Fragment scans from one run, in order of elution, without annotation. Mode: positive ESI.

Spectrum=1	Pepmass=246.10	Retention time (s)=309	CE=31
#M/Z;rel_int
199.16;216
200.06;124
201.09;179
203.01;219
213.05;290
214.06;204
215.06;190
217.05;137
218.99;76
227.09;364
228.17;340
229.11;999
232.06;79
237.65;92
$$$$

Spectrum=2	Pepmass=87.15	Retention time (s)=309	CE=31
#M/Z;rel_int
55.16;999
57.10;74
59.15;22
69.09;750
87.09;15
$$$$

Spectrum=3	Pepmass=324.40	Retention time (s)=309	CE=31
#M/Z;rel_int
100.11;345
113.20;113
221.21;110
235.20;63
244.24;83
261.19;64
262.25;80
280.26;88
286.35;64
287.34;199
288.31;212
305.36;336
306.33;999
307.27;135
$$$$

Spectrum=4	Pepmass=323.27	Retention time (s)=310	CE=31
#M/Z;rel_int
100.14;364
113.15;101
220.26;55
221.19;120
244.25;77
261.30;62
262.28;84
280.34;98
286.29;94
287.29;227
288.31;181
304.31;78
305.39;473
306.33;999
$$$$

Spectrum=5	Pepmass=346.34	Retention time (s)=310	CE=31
#M/Z;rel_int
222.21;83
289.01;193
296.86;373
299.23;216
300.09;170
301.35;122
311.16;130
314.14;371
315.21;175
327.40;503
328.69;999
329.35;453
330.98;87
346.65;205
$$$$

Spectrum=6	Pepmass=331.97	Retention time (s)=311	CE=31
#M/Z;rel_int
191.00;16
285.19;17
286.18;11
287.03;11
297.08;999
298.98;23
300.00;34
301.17;17
302.99;16
312.62;11
313.30;37
314.29;27
315.03;53
316.30;15
$$$$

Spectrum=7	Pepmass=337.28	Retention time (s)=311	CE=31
#M/Z;rel_int
197.06;117
263.26;999
264.22;227
277.04;84
291.15;131
293.24;106
304.35;272
305.08;361
307.42;85
318.25;133
319.24;776
320.24;126
322.87;211
337.22;288
$$$$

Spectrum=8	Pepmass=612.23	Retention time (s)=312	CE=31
#M/Z;rel_int
355.15;219
356.19;233
357.08;214
565.39;766
566.34;188
567.41;216
576.96;194
579.43;352
580.39;316
581.40;218
590.82;217
593.35;314
594.41;428
595.25;999
$$$$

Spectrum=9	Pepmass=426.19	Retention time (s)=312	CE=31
#M/Z;rel_int
153.09;26
154.16;26
355.22;201
373.21;999
381.11;90
383.15;39
390.39;80
391.11;90
393.31;46
395.20;28
407.18;34
408.21;38
409.13;34
417.29;26
$$$$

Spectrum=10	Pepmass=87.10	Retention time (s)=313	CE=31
#M/Z;rel_int
55.06;999
57.19;89
69.07;654
87.20;23
$$$$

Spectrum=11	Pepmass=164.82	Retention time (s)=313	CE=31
#M/Z;rel_int
117.95;21
132.02;207
132.99;999
134.04;42
150.10;11
150.98;17
$$$$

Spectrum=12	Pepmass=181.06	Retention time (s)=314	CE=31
#M/Z;rel_int
116.08;99
132.20;41
133.16;621
134.14;999
135.13;231
136.10;15
149.04;25
153.14;11
161.05;26
161.99;35
163.19;64
$$$$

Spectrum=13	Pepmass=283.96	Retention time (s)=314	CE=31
#M/Z;rel_int
176.96;82
219.19;82
223.09;101
237.05;148
239.10;102
247.35;164
249.02;397
251.10;471
252.07;186
253.02;114
264.69;125
265.30;999
266.15;253
267.09;267
$$$$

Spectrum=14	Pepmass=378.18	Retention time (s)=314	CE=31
#M/Z;rel_int
144.97;308
215.97;26
216.75;177
288.30;37
288.97;359
360.34;113
360.94;999
$$$$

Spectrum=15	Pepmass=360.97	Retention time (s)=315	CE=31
#M/Z;rel_int
200.34;76
209.01;68
215.98;99
249.65;65
251.08;77
311.05;105
315.98;67
329.19;175
330.31;97
331.56;225
332.57;70
340.46;73
343.25;191
361.24;999
$$$$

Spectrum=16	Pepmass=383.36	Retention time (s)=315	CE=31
#M/Z;rel_int
146.35;145
161.16;112
252.38;92
293.06;431
310.44;146
311.78;117
326.84;128
327.83;189
337.22;171
347.07;210
351.11;327
364.87;107
365.91;181
383.38;999
$$$$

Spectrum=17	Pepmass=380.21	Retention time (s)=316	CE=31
#M/Z;rel_int
144.36;11
145.02;97
145.98;65
216.64;68
217.70;82
218.69;11
288.49;21
289.14;70
289.94;191
290.88;27
361.88;999
363.05;97
$$$$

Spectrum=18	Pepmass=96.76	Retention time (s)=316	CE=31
#M/Z;rel_int
55.20;999
69.11;810
79.22;250
$$$$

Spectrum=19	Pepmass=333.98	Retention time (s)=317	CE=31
#M/Z;rel_int
235.34;210
258.21;211
273.03;242
279.15;298
282.76;254
287.03;567
288.05;216
291.02;400
301.21;999
302.15;319
303.15;425
305.24;275
315.04;898
316.20;439
$$$$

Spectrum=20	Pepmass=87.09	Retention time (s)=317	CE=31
#M/Z;rel_int
55.09;999
57.19;83
59.16;16
69.08;753
87.28;14
$$$$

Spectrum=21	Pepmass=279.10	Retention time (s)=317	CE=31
#M/Z;rel_int
149.04;312
204.84;999
219.16;36
221.22;10
223.16;12
246.25;14
247.06;28
248.79;11
251.06;11
260.32;13
261.16;33
$$$$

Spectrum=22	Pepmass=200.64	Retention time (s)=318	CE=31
#M/Z;rel_int
71.07;83
74.19;133
88.17;999
102.13;792
116.22;309
130.15;167
143.09;343
154.05;557
159.14;117
164.34;135
168.02;182
169.02;376
182.16;191
183.05;395
$$$$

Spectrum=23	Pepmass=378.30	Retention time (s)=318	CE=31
#M/Z;rel_int
144.93;241
215.34;16
216.00;23
216.70;147
288.40;52
289.07;293
360.92;999
$$$$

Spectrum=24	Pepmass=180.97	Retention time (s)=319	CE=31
#M/Z;rel_int
116.18;71
123.10;11
132.11;35
133.15;658
134.11;999
135.09;182
148.03;11
149.00;60
153.18;12
161.07;23
162.07;35
163.08;89
164.14;10
$$$$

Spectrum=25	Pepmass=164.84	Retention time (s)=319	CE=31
#M/Z;rel_int
117.99;20
132.03;235
132.97;999
133.98;54
137.16;12
147.10;13
150.15;13
151.01;17
$$$$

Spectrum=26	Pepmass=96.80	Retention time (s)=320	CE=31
#M/Z;rel_int
55.02;542
68.17;101
69.12;999
79.11;166
$$$$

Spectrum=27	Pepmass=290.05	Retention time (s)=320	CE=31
#M/Z;rel_int
215.13;22
227.09;16
228.02;32
228.97;21
243.14;25
243.99;26
245.13;20
247.13;16
255.00;19
257.08;47
258.18;19
261.08;17
271.19;93
272.98;999
$$$$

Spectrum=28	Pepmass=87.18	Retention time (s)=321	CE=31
#M/Z;rel_int
55.10;999
57.19;89
59.21;22
69.09;661
87.13;20
$$$$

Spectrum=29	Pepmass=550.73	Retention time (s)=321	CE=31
#M/Z;rel_int
298.40;198
299.37;40
550.71;999
$$$$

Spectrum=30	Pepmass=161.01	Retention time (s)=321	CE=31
#M/Z;rel_int
115.10;25
117.12;64
118.14;13
119.16;13
128.00;69
129.09;999
132.02;18
133.07;22
142.20;34
143.13;126
144.16;15
$$$$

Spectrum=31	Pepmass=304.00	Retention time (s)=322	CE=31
#M/Z;rel_int
228.95;464
245.13;199
247.30;228
257.07;356
259.10;241
260.26;210
271.03;797
272.04;450
272.98;421
274.75;205
275.37;165
285.12;999
286.24;455
287.03;388
$$$$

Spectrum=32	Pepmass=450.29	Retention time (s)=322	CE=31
#M/Z;rel_int
144.95;194
215.06;10
216.63;147
288.29;39
288.96;320
337.22;15
360.34;18
361.06;69
432.96;999
$$$$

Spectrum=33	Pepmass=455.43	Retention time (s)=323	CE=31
#M/Z;rel_int
185.30;52
272.91;48
283.25;62
292.05;48
313.56;106
339.43;46
364.89;77
370.02;94
374.23;55
383.60;160
389.19;314
418.34;123
421.23;99
436.90;999
$$$$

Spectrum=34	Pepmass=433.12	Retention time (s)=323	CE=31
#M/Z;rel_int
145.09;999
207.13;164
216.49;731
217.21;186
288.88;667
292.02;120
305.18;181
386.44;181
387.06;195
389.22;137
399.98;145
400.84;175
415.21;690
419.73;296
$$$$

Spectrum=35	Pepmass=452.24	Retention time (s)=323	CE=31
#M/Z;rel_int
144.37;23
145.10;96
146.04;49
215.89;13
216.79;77
217.78;41
288.86;125
289.88;242
291.09;18
361.14;42
361.95;52
433.43;228
434.06;999
435.03;103
$$$$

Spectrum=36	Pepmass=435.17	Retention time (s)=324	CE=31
#M/Z;rel_int
197.10;668
278.84;318
292.17;217
324.30;231
375.06;227
377.29;255
389.64;252
392.80;322
402.04;240
403.22;211
415.22;374
416.41;999
417.33;422
421.09;573
$$$$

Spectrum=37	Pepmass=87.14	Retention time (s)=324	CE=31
#M/Z;rel_int
55.05;999
57.12;86
59.22;14
69.13;599
86.83;11
$$$$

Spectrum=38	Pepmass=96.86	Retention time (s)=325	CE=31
#M/Z;rel_int
55.19;409
69.23;999
79.10;592
$$$$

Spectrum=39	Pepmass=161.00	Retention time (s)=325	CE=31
#M/Z;rel_int
101.09;13
114.15;22
115.05;26
116.15;17
117.06;76
118.10;22
119.20;14
127.99;102
129.09;999
130.20;12
133.10;45
142.06;35
143.09;110
144.04;44
$$$$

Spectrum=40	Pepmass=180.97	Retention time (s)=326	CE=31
#M/Z;rel_int
116.05;35
132.30;46
133.13;576
134.15;999
135.18;185
149.01;63
151.02;18
153.07;11
160.95;25
162.00;32
163.07;66
$$$$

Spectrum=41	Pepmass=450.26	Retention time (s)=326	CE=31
#M/Z;rel_int
144.48;35
145.19;169
215.81;26
216.71;119
288.91;410
360.29;10
361.00;72
431.65;19
432.97;999
$$$$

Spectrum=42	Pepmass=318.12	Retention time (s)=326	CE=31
#M/Z;rel_int
229.26;260
243.28;218
257.12;475
269.34;227
271.14;585
273.24;261
274.75;283
281.23;286
285.04;999
287.17;384
289.05;661
299.15;703
300.22;362
301.24;532
$$$$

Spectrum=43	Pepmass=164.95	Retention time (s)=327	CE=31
#M/Z;rel_int
118.01;18
121.11;13
131.97;204
132.96;999
134.03;43
137.11;12
147.02;14
150.84;18
$$$$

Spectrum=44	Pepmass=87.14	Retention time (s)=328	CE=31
#M/Z;rel_int
55.15;999
57.06;114
59.12;12
69.08;745
87.17;23
$$$$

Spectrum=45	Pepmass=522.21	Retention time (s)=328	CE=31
#M/Z;rel_int
144.94;13
216.62;140
288.94;482
360.83;137
391.24;14
432.37;31
433.07;94
503.31;30
504.98;999
$$$$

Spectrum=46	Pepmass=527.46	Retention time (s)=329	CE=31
#M/Z;rel_int
255.08;219
290.49;131
291.10;158
292.83;225
327.21;220
328.26;221
362.80;185
364.63;104
455.36;157
481.22;545
497.32;155
509.09;999
510.06;295
527.50;647
$$$$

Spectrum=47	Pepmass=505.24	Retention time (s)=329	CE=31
#M/Z;rel_int
287.83;296
289.32;292
335.66;391
361.03;289
370.78;298
401.08;623
419.46;300
445.19;826
457.12;391
461.69;999
472.29;605
473.34;650
477.15;492
487.27;506
$$$$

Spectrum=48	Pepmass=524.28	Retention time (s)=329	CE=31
#M/Z;rel_int
144.94;12
216.14;19
216.88;90
217.86;35
288.92;228
289.93;251
360.93;46
361.93;94
432.98;48
433.94;86
505.37;168
506.04;999
507.09;55
$$$$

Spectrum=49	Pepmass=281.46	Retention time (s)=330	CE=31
#M/Z;rel_int
158.21;28
172.27;287
173.18;692
194.14;200
201.00;11
207.36;11
208.91;999
209.66;94
236.98;12
244.35;98
245.04;112
249.11;24
250.07;10
263.28;19
$$$$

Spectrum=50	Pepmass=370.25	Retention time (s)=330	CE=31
#M/Z;rel_int
135.19;420
147.17;378
161.16;628
189.25;376
203.06;489
215.27;397
229.30;281
233.35;362
243.27;688
257.22;485
259.21;555
261.20;432
287.13;545
353.07;999
$$$$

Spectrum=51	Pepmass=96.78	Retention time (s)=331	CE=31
#M/Z;rel_int
55.05;571
69.21;999
79.22;345
$$$$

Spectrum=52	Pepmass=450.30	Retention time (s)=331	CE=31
#M/Z;rel_int
144.32;23
145.03;176
215.83;29
216.69;113
288.44;99
289.09;271
361.03;166
362.31;19
417.29;31
418.41;20
419.44;14
431.44;50
432.93;999
438.14;35
$$$$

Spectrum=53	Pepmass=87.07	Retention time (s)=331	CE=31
#M/Z;rel_int
55.09;999
57.15;71
58.99;18
69.05;725
87.12;23
$$$$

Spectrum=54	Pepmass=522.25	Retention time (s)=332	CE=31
#M/Z;rel_int
177.08;29
178.12;21
184.15;263
215.93;16
216.73;123
288.23;45
289.03;370
360.35;33
361.07;92
432.04;23
433.06;74
489.20;18
503.73;41
504.97;999
$$$$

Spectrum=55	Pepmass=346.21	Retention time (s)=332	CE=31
#M/Z;rel_int
285.05;44
297.20;24
311.26;232
313.03;79
314.02;23
315.16;25
327.45;27
329.16;999
330.61;12
$$$$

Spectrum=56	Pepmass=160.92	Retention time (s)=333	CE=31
#M/Z;rel_int
101.16;14
113.92;18
115.01;34
116.43;12
117.18;98
118.10;15
119.23;21
128.17;114
129.04;999
132.23;13
133.11;25
142.14;43
143.06;99
144.13;21
$$$$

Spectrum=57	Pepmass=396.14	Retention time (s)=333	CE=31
#M/Z;rel_int
149.18;16
153.12;132
203.26;18
264.96;85
269.20;214
287.30;558
321.29;17
361.38;118
363.18;45
365.13;30
377.37;62
378.66;164
379.30;999
396.27;26
$$$$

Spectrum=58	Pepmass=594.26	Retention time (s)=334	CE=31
#M/Z;rel_int
216.64;151
288.26;80
288.96;656
360.09;48
361.00;210
430.80;11
431.94;23
432.87;233
503.87;24
505.00;146
576.40;118
577.05;999
$$$$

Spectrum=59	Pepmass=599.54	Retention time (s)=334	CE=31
#M/Z;rel_int
290.72;195
291.97;146
295.60;199
417.28;104
506.97;103
509.94;152
527.67;425
528.53;108
554.50;154
578.06;221
580.62;345
581.24;999
582.09;426
599.58;699
$$$$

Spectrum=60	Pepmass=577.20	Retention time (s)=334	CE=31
#M/Z;rel_int
265.34;999
287.54;205
457.28;261
461.08;471
517.18;203
519.99;273
521.12;231
531.44;222
541.49;284
544.29;457
545.42;540
549.34;246
559.82;611
577.47;335
$$$$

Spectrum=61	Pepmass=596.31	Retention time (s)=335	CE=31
#M/Z;rel_int
216.73;75
217.70;38
289.00;367
289.95;239
360.89;123
361.92;120
433.02;133
434.07;123
504.89;57
505.93;83
576.30;41
577.19;369
578.05;999
579.17;48
$$$$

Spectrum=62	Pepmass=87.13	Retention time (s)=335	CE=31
#M/Z;rel_int
55.09;999
57.09;82
59.15;13
69.07;641
87.20;19
$$$$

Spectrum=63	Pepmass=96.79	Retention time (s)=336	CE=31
#M/Z;rel_int
55.28;417
69.18;999
$$$$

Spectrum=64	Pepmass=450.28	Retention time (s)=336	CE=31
#M/Z;rel_int
144.34;22
145.13;189
215.37;19
216.59;135
288.92;380
360.52;47
361.21;47
391.52;21
417.29;38
418.29;19
419.36;19
431.56;38
432.97;999
438.13;24
$$$$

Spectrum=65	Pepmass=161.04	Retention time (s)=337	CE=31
#M/Z;rel_int
115.01;15
117.07;39
128.98;999
133.15;19
142.10;17
143.11;50
144.18;18
$$$$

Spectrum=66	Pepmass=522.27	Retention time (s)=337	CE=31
#M/Z;rel_int
215.41;26
216.77;129
250.86;29
288.85;492
360.88;94
431.92;28
432.92;124
461.19;23
489.39;47
491.36;25
504.12;164
505.02;999
512.23;35
522.66;42
$$$$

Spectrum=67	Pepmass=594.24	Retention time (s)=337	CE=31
#M/Z;rel_int
216.70;140
288.27;88
289.05;631
360.08;55
360.98;180
431.10;23
432.28;56
433.02;189
505.12;108
561.49;27
562.42;22
563.43;22
576.35;159
577.20;999
$$$$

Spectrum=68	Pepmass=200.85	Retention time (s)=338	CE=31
#M/Z;rel_int
125.10;97
141.13;88
143.12;999
154.04;823
155.15;106
156.03;84
159.06;87
164.99;77
168.11;250
169.14;892
172.12;77
182.08;250
183.04;731
184.03;102
$$$$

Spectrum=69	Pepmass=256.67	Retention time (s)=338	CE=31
#M/Z;rel_int
88.07;999
102.08;972
116.12;406
130.16;238
144.18;158
158.27;146
172.25;188
186.17;171
194.10;230
200.16;141
223.94;155
225.08;150
238.17;157
239.21;323
$$$$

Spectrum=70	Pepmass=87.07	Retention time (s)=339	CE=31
#M/Z;rel_int
55.10;999
57.13;74
59.16;13
69.05;507
87.17;20
$$$$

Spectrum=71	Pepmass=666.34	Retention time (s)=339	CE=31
#M/Z;rel_int
216.64;161
288.44;265
289.09;787
359.92;45
360.87;367
431.41;57
432.34;115
432.97;317
503.86;50
504.86;320
576.39;42
577.03;123
648.56;303
649.19;999
$$$$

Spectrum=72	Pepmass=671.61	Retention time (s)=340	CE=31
#M/Z;rel_int
239.28;150
269.13;122
288.54;169
291.95;155
303.28;999
361.03;172
363.16;131
422.02;189
436.19;156
436.80;169
599.51;485
608.48;192
642.67;135
653.36;941
$$$$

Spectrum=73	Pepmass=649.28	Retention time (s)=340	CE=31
#M/Z;rel_int
321.49;435
385.37;486
395.38;330
429.14;544
486.52;325
573.42;394
587.99;489
589.13;401
603.76;713
616.91;416
617.74;999
631.32;931
647.59;827
649.56;685
$$$$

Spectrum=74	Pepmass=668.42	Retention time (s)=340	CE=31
#M/Z;rel_int
217.08;66
288.38;83
289.02;336
289.97;259
360.91;95
361.81;164
432.28;41
432.95;114
433.83;188
505.18;71
505.96;176
577.93;138
649.30;167
650.07;999
$$$$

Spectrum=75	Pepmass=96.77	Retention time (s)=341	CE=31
#M/Z;rel_int
54.96;446
69.29;614
79.22;999
$$$$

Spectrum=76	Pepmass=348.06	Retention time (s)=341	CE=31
#M/Z;rel_int
223.12;70
273.03;28
286.82;20
291.19;23
297.13;23
299.26;18
313.13;19
315.18;43
316.30;21
319.29;16
321.12;17
329.17;65
330.98;999
343.21;17
$$$$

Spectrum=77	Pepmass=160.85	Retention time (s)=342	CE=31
#M/Z;rel_int
114.29;13
115.25;12
117.12;48
127.97;54
129.03;999
133.06;17
142.19;22
143.07;68
144.09;19
$$$$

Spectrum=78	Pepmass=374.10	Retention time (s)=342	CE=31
#M/Z;rel_int
313.22;218
314.34;145
327.35;160
329.21;340
331.24;276
341.16;999
342.43;322
343.18;173
345.25;356
346.39;141
355.26;328
356.19;301
357.18;342
359.24;133
$$$$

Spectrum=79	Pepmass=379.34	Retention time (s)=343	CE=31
#M/Z;rel_int
144.98;211
146.32;31
216.72;75
288.90;231
289.86;37
319.33;114
334.96;26
343.65;28
346.11;89
347.17;105
360.09;114
361.06;999
362.08;200
370.19;31
$$$$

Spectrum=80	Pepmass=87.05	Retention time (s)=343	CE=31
#M/Z;rel_int
55.07;999
57.20;117
59.10;13
69.14;544
87.13;15
$$$$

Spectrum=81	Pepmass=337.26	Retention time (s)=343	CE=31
#M/Z;rel_int
170.99;642
185.03;626
199.06;332
209.11;186
211.06;422
213.03;183
223.16;164
225.03;999
235.01;130
239.05;928
241.11;114
253.04;381
267.17;166
304.85;122
$$$$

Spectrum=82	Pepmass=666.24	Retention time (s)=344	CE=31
#M/Z;rel_int
319.26;290
477.43;219
601.39;117
603.38;256
604.67;244
605.68;224
609.10;347
619.37;254
633.35;953
634.52;512
635.60;122
647.49;999
648.57;472
649.52;205
$$$$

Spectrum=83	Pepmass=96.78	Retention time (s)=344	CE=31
#M/Z;rel_int
55.07;999
67.83;124
69.02;471
79.01;124
$$$$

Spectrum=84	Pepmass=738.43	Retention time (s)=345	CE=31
#M/Z;rel_int
288.38;214
288.99;999
360.07;85
360.94;397
431.68;94
432.86;571
503.58;64
504.38;107
505.03;335
576.33;100
577.03;214
649.02;214
720.52;175
721.13;952
$$$$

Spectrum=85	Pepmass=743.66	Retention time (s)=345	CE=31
#M/Z;rel_int
433.68;208
570.57;158
598.23;316
646.56;166
655.43;158
671.53;326
694.64;166
707.81;193
711.29;239
723.27;154
724.95;999
725.83;296
726.68;205
743.53;267
$$$$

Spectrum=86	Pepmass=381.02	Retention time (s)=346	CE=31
#M/Z;rel_int
164.16;272
200.21;999
201.21;50
227.54;16
228.32;14
236.27;47
272.35;20
273.35;31
313.21;19
348.27;37
349.26;46
362.27;12
363.37;36
364.28;15
$$$$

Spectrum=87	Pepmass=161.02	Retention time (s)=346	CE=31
#M/Z;rel_int
117.11;34
128.98;999
143.10;35
144.17;11
$$$$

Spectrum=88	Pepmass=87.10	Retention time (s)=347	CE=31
#M/Z;rel_int
55.08;999
57.06;105
69.16;588
87.02;13
$$$$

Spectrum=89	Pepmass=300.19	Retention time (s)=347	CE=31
#M/Z;rel_int
156.17;53
243.18;49
245.16;53
249.32;52
255.19;120
257.18;76
266.48;54
267.17;494
269.19;117
270.92;265
281.23;167
282.31;178
283.07;999
285.11;71
$$$$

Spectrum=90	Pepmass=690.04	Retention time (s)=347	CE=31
#M/Z;rel_int
319.28;999
320.24;552
321.32;227
345.08;111
545.35;149
629.18;84
645.60;85
656.26;166
657.58;538
658.72;137
670.55;185
671.48;432
672.57;229
689.75;193
$$$$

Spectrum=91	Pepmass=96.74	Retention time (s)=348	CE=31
#M/Z;rel_int
55.09;999
69.22;205
78.96;173
$$$$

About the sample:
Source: Rattus norvegicus
MS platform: Thermo Q Exactive Orbitrap
Method: positive mode, reversed phase C18-PFP
Material: brain tissue
Run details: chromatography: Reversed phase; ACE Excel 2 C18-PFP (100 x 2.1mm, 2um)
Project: Cocaine administration and withdrawal
